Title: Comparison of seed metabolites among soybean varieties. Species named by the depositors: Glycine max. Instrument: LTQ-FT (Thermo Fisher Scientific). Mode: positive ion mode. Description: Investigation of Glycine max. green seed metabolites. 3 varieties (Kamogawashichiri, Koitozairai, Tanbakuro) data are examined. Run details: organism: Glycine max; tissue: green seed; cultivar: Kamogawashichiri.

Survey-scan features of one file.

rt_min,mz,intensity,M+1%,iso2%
34.28,981.942,7.0e3,-,-
34.28,784.511,6.4e3,-,-
34.28,1307.253,5.5e3,-,-
34.28,773.175,3.8e3,-,-
34.28,784.817,2.8e3,102,-
34.28,179.876,2.5e3,-,-
34.28,784.620,2.2e3,-,-
34.28,966.305,2.1e3,-,-
34.28,1102.617,1.8e3,-,-
34.28,981.383,1.4e3,-,-
34.31,762.452,6.4e3,-,-
34.31,784.376,4.3e3,-,-
34.31,773.288,3.3e3,-,-
34.31,910.519,3.2e3,-,-
34.31,269.816,3.0e3,-,-
34.35,761.450,8.0e3,-,-
34.35,784.531,5.3e3,-,-
34.35,743.436,4.4e3,-,-
34.35,963.452,4.2e3,-,-
34.35,376.044,3.7e3,-,-
34.35,824.776,3.4e3,-,-
34.35,784.382,3.0e3,-,-
34.35,785.067,2.2e3,-,-
34.35,980.810,2.1e3,-,-
34.35,772.993,1.8e3,125,-
34.35,376.047,1.1e3,-,-
34.39,677.375,7.7e3,-,-
34.39,485.287,3.9e3,-,-
34.39,980.505,3.2e3,-,-
34.39,773.087,2.7e3,-,-
34.39,785.090,2.3e3,-,-
34.39,715.522,1.8e3,-,-
34.39,714.530,1.6e3,-,-
34.39,235.186,1.3e3,-,-
34.43,1123.678,4.9e3,59,-
34.43,966.620,3.9e3,-,-
34.43,773.468,2.7e3,78,-
34.43,966.405,2.6e3,-,-
34.43,980.845,2.2e3,-,-
34.43,610.260,1.4e3,-,-
